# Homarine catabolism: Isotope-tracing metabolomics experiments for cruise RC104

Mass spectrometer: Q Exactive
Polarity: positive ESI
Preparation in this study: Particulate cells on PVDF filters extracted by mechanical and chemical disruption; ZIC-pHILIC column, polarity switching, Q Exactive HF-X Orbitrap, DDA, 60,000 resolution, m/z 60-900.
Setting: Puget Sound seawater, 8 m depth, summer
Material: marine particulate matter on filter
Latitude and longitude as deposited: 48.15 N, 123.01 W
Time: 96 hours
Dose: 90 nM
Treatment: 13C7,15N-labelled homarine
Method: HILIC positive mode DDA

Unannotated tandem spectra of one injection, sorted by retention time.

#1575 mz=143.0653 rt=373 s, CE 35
98.0727 (3), 98.0789 (1), 99.0485 (2), 99.0549 (1), 99.0760 (2), 99.0822 (1), 100.0518 (5), 100.0578 (1), 101.0552 (1), 128.0466 (2), 128.0528 (1), 129.0500 (2), 143.0654 (100)

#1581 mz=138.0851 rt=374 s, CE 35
78.0344 (12), 94.0656 (73), 96.0448 (100), 124.0394 (47)

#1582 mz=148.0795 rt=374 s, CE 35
101.0827 (5), 102.0586 (8), 106.9048 (1), 130.0289 (1), 131.0565 (2), 133.0607 (1), 148.0796 (100)

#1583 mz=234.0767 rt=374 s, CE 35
112.0735 (17), 144.9929 (75), 163.0034 (3), 178.1222 (4), 187.8829 (3), 210.8987 (4), 218.0959 (6), 234.0769 (100)

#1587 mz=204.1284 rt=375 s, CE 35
59.0611 (9), 138.0548 (6), 146.0754 (100)

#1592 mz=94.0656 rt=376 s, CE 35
71.0298 (3), 80.0350 (1), 94.0656 (100)

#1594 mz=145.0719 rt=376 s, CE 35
100.0793 (4), 100.0854 (2), 101.0552 (5), 101.0615 (4), 101.0825 (1), 102.0585 (3), 121.9664 (1), 130.0531 (2), 130.0592 (1), 131.0565 (1), 145.0719 (100)

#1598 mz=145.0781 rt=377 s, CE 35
100.0794 (8), 100.0855 (6), 101.0553 (9), 101.0614 (8), 101.0826 (1), 102.0586 (4), 121.9663 (2), 130.0531 (4), 130.0593 (3), 131.0564 (1), 145.0782 (100)

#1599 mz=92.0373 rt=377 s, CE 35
52.0189 (100), 65.0267 (16), 65.0392 (22), 66.0219 (10), 92.0373 (21)

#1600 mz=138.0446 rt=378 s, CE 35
78.0343 (7), 94.0655 (69), 96.0448 (100), 124.0394 (38)

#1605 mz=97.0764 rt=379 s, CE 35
56.0503 (6), 58.0505 (5), 79.1059 (5), 97.0765 (100)

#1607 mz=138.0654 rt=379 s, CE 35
78.0344 (11), 94.0656 (73), 96.0448 (100), 124.0393 (45)

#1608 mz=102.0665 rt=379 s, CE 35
56.9654 (54), 58.0658 (53), 59.0611 (43), 59.9840 (37), 61.0403 (100), 62.0597 (33), 74.0606 (90), 74.0970 (76), 79.0185 (49), 88.0758 (31)

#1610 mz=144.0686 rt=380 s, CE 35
99.0760 (4), 99.0822 (3), 100.0519 (4), 100.0580 (3), 100.0793 (2), 101.0552 (3), 101.0615 (2), 102.0584 (1), 129.0498 (2), 129.0560 (2), 130.0531 (1), 130.0591 (1), 144.0686 (100)

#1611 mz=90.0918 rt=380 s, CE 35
70.0657 (5), 72.0814 (100), 90.0918 (73)

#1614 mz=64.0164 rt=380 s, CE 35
55.2437 (55), 55.6929 (51), 56.8558 (47), 57.2674 (58), 59.4937 (47), 59.5585 (50), 60.2246 (48), 61.9516 (55), 64.0189 (100)

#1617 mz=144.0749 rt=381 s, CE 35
99.0760 (7), 99.0822 (5), 100.0519 (5), 100.0581 (6), 100.0793 (3), 100.0856 (1), 101.0553 (6), 101.0614 (3), 102.0585 (1), 129.0499 (4), 129.0562 (2), 130.0533 (1), 144.0751 (100)

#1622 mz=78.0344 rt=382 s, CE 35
51.0237 (31), 53.3040 (30), 56.3139 (23), 61.0403 (42), 61.9622 (28), 62.4008 (25), 67.5422 (31), 71.8519 (27), 73.0746 (27), 78.0343 (100)

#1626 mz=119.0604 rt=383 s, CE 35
78.0345 (4), 96.0448 (100), 119.0606 (29)

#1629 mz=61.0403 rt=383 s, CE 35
61.0404 (100)

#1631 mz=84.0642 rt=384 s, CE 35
63.9201 (27), 67.9106 (29), 79.9469 (29), 84.0643 (100)

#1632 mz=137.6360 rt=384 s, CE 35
78.0344 (9), 94.0656 (70), 96.0448 (100), 124.0394 (44)

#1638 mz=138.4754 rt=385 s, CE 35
78.0344 (11), 94.0656 (73), 96.0448 (100), 124.0394 (37)

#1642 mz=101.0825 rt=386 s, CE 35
59.0610 (1), 78.8860 (1), 101.0826 (100)

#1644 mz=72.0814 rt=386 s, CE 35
55.0550 (12), 56.0502 (1), 57.0580 (6), 67.0807 (1), 70.0658 (4), 72.0814 (100)

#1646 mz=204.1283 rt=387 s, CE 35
59.0611 (7), 126.0552 (4), 138.0549 (8), 146.0754 (100)

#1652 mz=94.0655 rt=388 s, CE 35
67.0549 (1), 71.0297 (7), 80.0350 (2), 94.0656 (100)

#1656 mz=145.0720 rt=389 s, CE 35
100.0794 (4), 100.0855 (2), 101.0552 (6), 101.0614 (4), 101.0826 (1), 102.0585 (2), 121.9663 (2), 130.0533 (3), 130.0595 (2), 131.0564 (1), 145.0721 (100)

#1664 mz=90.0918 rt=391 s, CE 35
70.0658 (6), 72.0814 (100), 90.0918 (74)

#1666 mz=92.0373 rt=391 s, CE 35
52.0189 (100), 65.0266 (26), 65.0393 (10), 67.0086 (8), 92.0372 (19)

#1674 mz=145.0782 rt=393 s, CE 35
62.9297 (1), 100.0794 (8), 100.0855 (5), 101.0552 (9), 101.0614 (8), 101.0828 (1), 102.0586 (4), 121.9663 (7), 130.0531 (4), 130.0595 (3), 131.0563 (1), 145.0783 (100)

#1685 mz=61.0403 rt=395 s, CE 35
61.0404 (100)

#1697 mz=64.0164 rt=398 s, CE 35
51.3198 (47), 53.4129 (54), 58.3658 (42), 64.0189 (100)

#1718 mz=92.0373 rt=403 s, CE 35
52.0190 (100), 65.0266 (19), 66.0220 (9), 87.9210 (7), 92.0373 (15)

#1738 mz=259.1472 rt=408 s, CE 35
99.8772 (12), 114.0916 (100), 116.0457 (12), 140.9589 (23), 161.0963 (16), 175.1116 (25), 203.9329 (18), 213.1638 (19), 214.7671 (15), 217.1586 (40), 221.9004 (16), 231.1743 (24), 237.0278 (15), 241.1545 (23)

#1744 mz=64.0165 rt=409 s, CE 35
53.5273 (100), 53.7117 (88)

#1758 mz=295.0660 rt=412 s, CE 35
159.0277 (100)

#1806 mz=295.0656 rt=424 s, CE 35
159.0277 (100)

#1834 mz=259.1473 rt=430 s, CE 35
57.0707 (74), 73.9040 (36), 114.0916 (86), 187.7995 (37), 189.1639 (53), 193.1939 (45), 217.1585 (100), 231.1741 (84), 241.1582 (49)

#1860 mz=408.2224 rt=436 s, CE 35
73.8999 (57), 86.9067 (54), 120.0808 (77), 124.9620 (54), 176.1360 (57), 234.0773 (100), 274.8518 (49), 293.9462 (51), 294.8385 (54), 342.3752 (78), 351.2567 (50)

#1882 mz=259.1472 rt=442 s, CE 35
57.0706 (41), 82.8795 (31), 89.8749 (29), 110.0352 (38), 114.0915 (32), 126.0663 (47), 127.0698 (47), 128.0453 (41), 142.8411 (33), 174.0144 (45), 189.1271 (34), 217.1584 (84), 220.9177 (100)

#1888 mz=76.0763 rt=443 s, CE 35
58.0659 (97), 59.0737 (100), 76.0763 (73)

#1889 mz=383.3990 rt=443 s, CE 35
58.9081 (14), 62.9404 (14), 66.9584 (15), 100.0977 (14), 191.2322 (18), 193.1336 (73), 203.0352 (16), 203.9004 (14), 217.2269 (100), 313.1765 (25), 379.1556 (19)

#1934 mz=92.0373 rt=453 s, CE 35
52.0189 (100), 65.0267 (24), 73.0867 (7), 92.0374 (14)

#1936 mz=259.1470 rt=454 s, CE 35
51.0509 (25), 87.0207 (22), 119.9922 (24), 127.0618 (96), 128.0457 (94), 133.1014 (32), 156.1016 (34), 171.1164 (34), 189.1269 (28), 199.1485 (40), 217.1579 (48), 219.7606 (100)

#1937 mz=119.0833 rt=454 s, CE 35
58.0659 (18), 59.0629 (6), 59.0692 (24), 59.0737 (25), 60.0707 (10), 60.0770 (37), 119.0836 (100)

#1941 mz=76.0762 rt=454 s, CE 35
58.0659 (100), 59.0737 (97), 76.0763 (75)

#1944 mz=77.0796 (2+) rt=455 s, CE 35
59.0629 (23), 59.0692 (78), 60.0707 (23), 60.0770 (100), 67.1371 (4), 69.8579 (4), 77.0797 (62), 112.3251 (4), 145.8838 (5)

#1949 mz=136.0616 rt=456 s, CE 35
121.0888 (4), 136.0617 (100)

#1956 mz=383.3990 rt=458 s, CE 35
62.0837 (20), 128.9534 (23), 135.0735 (19), 193.1333 (100), 201.7850 (22), 366.9782 (19)

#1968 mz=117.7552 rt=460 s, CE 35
58.0659 (70), 59.0737 (100)

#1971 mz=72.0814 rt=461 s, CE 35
53.0393 (1), 55.0550 (20), 56.0503 (1), 57.0580 (9), 72.0814 (100)

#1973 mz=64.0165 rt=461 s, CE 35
50.1352 (52), 53.1070 (61), 55.0469 (53), 56.1413 (59), 64.0190 (100)

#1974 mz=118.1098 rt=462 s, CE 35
58.0659 (67), 59.0737 (100)

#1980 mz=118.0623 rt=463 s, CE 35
58.0659 (73), 59.0737 (100)

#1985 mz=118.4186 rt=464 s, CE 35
58.0659 (76), 59.0737 (100)

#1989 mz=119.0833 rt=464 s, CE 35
58.0659 (19), 59.0629 (7), 59.0692 (24), 59.0737 (23), 60.0707 (11), 60.0770 (36), 119.0837 (100)

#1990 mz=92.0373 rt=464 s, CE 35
52.0189 (100), 65.0266 (25), 75.9555 (8), 81.0889 (7), 92.0373 (16)

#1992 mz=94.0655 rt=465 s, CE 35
62.0244 (2), 71.0297 (38), 80.0349 (10), 94.0655 (100)

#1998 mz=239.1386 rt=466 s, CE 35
56.0502 (14), 89.0600 (3), 110.0602 (4), 136.0759 (5), 148.1119 (9), 149.0958 (3), 164.1071 (5), 165.1385 (12), 166.1225 (8), 176.1068 (11), 193.1335 (74), 194.1174 (3), 212.1280 (15), 221.1281 (20), 239.1387 (100)

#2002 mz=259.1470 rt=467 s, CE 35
54.9136 (41), 57.0705 (47), 59.9812 (43), 75.9338 (46), 201.2135 (43), 217.1586 (100)

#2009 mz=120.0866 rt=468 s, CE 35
58.0659 (7), 59.0693 (1), 59.0737 (10), 60.0706 (1), 60.0725 (1), 60.0771 (2), 61.0741 (1), 61.0804 (1), 120.0904 (100)

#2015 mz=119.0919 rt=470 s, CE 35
58.0658 (2), 59.0629 (1), 59.0692 (3), 59.0737 (3), 60.0707 (1), 60.0770 (5), 119.0896 (100)

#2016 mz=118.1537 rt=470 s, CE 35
58.0658 (76), 59.0737 (100)

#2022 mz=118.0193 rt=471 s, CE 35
58.0658 (67), 59.0737 (100)

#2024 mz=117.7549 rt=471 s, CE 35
58.0659 (77), 59.0737 (100)

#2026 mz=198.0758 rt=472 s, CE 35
96.0447 (12), 124.0394 (100), 134.0600 (5), 140.0681 (5), 180.0652 (4), 198.0760 (58)

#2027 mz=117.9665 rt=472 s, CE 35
58.0659 (71), 59.0737 (100)

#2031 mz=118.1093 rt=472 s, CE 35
58.0659 (86), 59.0737 (100)

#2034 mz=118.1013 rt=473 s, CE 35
58.0659 (70), 59.0737 (100)

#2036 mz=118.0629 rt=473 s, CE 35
58.0659 (73), 59.0737 (100)

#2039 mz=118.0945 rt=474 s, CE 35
58.0659 (77), 59.0737 (100)

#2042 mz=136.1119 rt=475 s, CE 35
121.0888 (2), 136.1120 (100)

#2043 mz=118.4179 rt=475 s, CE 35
58.0659 (78), 59.0737 (100)
